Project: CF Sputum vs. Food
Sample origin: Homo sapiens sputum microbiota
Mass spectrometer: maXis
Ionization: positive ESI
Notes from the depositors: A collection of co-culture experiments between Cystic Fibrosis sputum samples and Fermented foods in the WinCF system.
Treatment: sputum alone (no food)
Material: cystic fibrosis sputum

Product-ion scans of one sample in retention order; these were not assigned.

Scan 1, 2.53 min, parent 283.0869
# mass/charge,Relative
136.0613,1.000
137.0645,0.117
119.0340,0.102
91.0554,0.057
130.0490,0.050
86.0778,0.048
174.7863,0.045
134.0396,0.044
187.1550,0.043
94.0404,0.042

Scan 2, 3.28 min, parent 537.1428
# mass/charge,Relative
223.0278,1.000
241.0393,0.831
371.0807,0.574
205.0178,0.436
136.0743,0.204
372.0817,0.151
259.0448,0.135
206.0230,0.116
224.0305,0.102
244.1221,0.102

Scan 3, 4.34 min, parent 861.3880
# mass/charge,Relative
861.3811,1.000
130.0693,0.240
453.7929,0.218
509.7926,0.214
549.7925,0.211
590.6749,0.211
615.5212,0.198
812.5482,0.188
197.1118,0.182
484.8547,0.179

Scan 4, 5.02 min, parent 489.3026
# mass/charge,Relative
489.3008,1.000
413.2666,0.367
470.2856,0.321
471.2976,0.230
452.2787,0.184
414.2672,0.179
412.2907,0.171
243.7693,0.137
487.1427,0.135
381.7392,0.133

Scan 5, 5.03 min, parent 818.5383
# mass/charge,Relative
488.2988,1.000
489.3051,0.460
184.0762,0.148
282.1611,0.131
353.2277,0.129
408.1921,0.118
490.3027,0.110
397.1868,0.106
570.3691,0.106
237.0964,0.100

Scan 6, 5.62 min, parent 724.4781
# mass/charge,Relative
437.1916,1.000
438.1927,0.266
96.0909,0.218
407.1441,0.164
407.0038,0.143
439.2222,0.136
130.0512,0.132
209.1455,0.132
679.3790,0.132
263.1589,0.128

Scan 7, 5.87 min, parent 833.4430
# mass/charge,Relative
437.1924,1.000
438.1959,0.357
184.0734,0.307
439.1947,0.119
419.2418,0.079
185.0737,0.072
288.1389,0.071
184.1043,0.069
99.0597,0.052
455.2623,0.052

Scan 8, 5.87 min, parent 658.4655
# mass/charge,Relative
244.2617,1.000
437.2039,0.152
288.2861,0.137
85.1048,0.127
143.0556,0.125
285.1369,0.119
245.2667,0.117
423.1658,0.117
246.2675,0.115
284.9053,0.113

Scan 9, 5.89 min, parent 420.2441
# mass/charge,Relative
420.2415,1.000
142.9392,0.414
189.1261,0.328
209.0966,0.289
236.1727,0.284
159.0074,0.263
418.2002,0.259
105.0719,0.254
356.8851,0.250
118.0871,0.246

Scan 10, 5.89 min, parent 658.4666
# mass/charge,Relative
244.2631,1.000
245.2658,0.232
419.2391,0.145
249.0393,0.064
354.1977,0.064
230.1387,0.062
359.1306,0.062
580.9947,0.059
437.1911,0.053
455.2932,0.053

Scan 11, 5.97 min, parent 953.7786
# mass/charge,Relative
288.2885,1.000
289.2917,0.233
437.1982,0.160
367.3171,0.154
778.4454,0.152
596.1707,0.148
265.2719,0.135
278.9212,0.133
354.3248,0.131
283.1767,0.127

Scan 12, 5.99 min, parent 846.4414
# mass/charge,Relative
415.2122,1.000
119.0859,0.626
437.1928,0.626
281.1359,0.557
184.0744,0.355
661.6085,0.315
453.1744,0.239
135.0803,0.209
416.2155,0.202
543.1517,0.160

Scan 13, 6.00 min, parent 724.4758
# mass/charge,Relative
437.1949,1.000
438.1963,0.334
439.1988,0.111

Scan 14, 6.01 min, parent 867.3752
# mass/charge,Relative
453.1687,1.000
454.1701,0.316
455.1668,0.157
437.1902,0.124
603.5383,0.115
438.1889,0.090
516.2400,0.088
456.1793,0.087
605.5347,0.080
104.1063,0.079

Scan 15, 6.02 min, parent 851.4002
# mass/charge,Relative
437.1948,1.000
438.1963,0.321
439.2021,0.123
135.0795,0.048
415.2215,0.040

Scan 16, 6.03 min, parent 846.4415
# mass/charge,Relative
437.1938,1.000
415.2127,0.707
119.0869,0.573
135.0797,0.421
416.2161,0.380
184.0750,0.212
281.1401,0.191
438.1963,0.187
263.0723,0.139
120.0894,0.133

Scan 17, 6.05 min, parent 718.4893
# mass/charge,Relative
304.2849,1.000
437.1962,0.132
305.2887,0.122
184.0717,0.098
577.5131,0.059

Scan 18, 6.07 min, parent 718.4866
# mass/charge,Relative
304.2843,1.000
305.2885,0.230
437.1922,0.111
577.5237,0.062
184.0712,0.058
438.1930,0.048

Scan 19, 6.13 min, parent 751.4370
# mass/charge,Relative
437.1935,1.000
438.1979,0.365
337.2326,0.107
335.2175,0.102
564.2740,0.063
606.5413,0.054
265.1874,0.047
344.3416,0.045
439.1933,0.045
333.3246,0.040

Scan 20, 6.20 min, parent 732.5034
# mass/charge,Relative
318.3004,1.000
316.3208,0.836
437.1944,0.313
317.3260,0.250
319.3023,0.241
300.2925,0.171
438.1947,0.170
282.2819,0.114
320.3085,0.094
135.0808,0.091

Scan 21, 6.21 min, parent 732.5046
# mass/charge,Relative
316.3203,1.000
318.3003,0.891
437.1938,0.619
317.3257,0.267
300.2881,0.149
184.0717,0.144
319.3043,0.143
438.1969,0.126
119.0868,0.104
301.2857,0.074

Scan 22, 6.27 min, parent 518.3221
# mass/charge,Relative
184.0716,1.000
146.9863,0.242
516.3032,0.191
121.1044,0.180
139.0659,0.175
86.0980,0.157
175.0569,0.153
237.1390,0.146
157.0807,0.142
234.0270,0.142

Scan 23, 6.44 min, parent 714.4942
# mass/charge,Relative
282.2780,1.000
283.2808,0.177
300.2935,0.167
575.5000,0.106
264.2657,0.099
437.2037,0.085
483.2531,0.075
337.2701,0.067
316.3193,0.066
437.3155,0.056

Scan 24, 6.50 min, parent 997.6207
# mass/charge,Relative
520.3385,1.000
521.3426,0.305
184.0730,0.272
542.3199,0.118
524.2855,0.104
522.3433,0.102
542.4021,0.092
611.3267,0.080
543.3263,0.079
338.2864,0.078

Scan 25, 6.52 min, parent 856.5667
# mass/charge,Relative
542.3196,1.000
543.3251,0.345
483.2506,0.282
104.1076,0.177
544.3366,0.163
675.6211,0.135
146.9854,0.127
105.1167,0.112
566.3246,0.108
319.8830,0.105

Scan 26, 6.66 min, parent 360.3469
# mass/charge,Relative
298.3107,1.000
360.3452,0.918
102.0903,0.205
115.0723,0.164
104.1041,0.158
230.1835,0.147
243.1608,0.147
268.3041,0.138
299.3089,0.138
250.0909,0.136

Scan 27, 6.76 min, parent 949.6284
# mass/charge,Relative
496.3427,1.000
497.3443,0.372
518.3242,0.198
104.1048,0.124
184.0737,0.122
519.3346,0.109
339.2987,0.073
494.2806,0.069
521.1616,0.067
325.3245,0.061

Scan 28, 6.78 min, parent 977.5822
# mass/charge,Relative
496.3403,1.000
497.3456,0.316
522.3548,0.289
184.0754,0.218
523.3528,0.129
454.2928,0.102
104.1054,0.077
544.3483,0.070
496.3999,0.069
502.2923,0.069

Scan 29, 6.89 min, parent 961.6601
# mass/charge,Relative
522.3552,1.000
482.3602,0.544
184.0728,0.315
523.3585,0.300
339.2870,0.240
480.3093,0.191
544.3361,0.133
438.3032,0.114
524.3570,0.102
462.3018,0.089

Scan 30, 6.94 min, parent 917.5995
# mass/charge,Relative
482.3620,1.000
480.3073,0.613
438.2965,0.381
339.2905,0.273
481.3118,0.270
462.2921,0.173
483.3633,0.154
504.3419,0.140
439.3024,0.116
104.1071,0.104
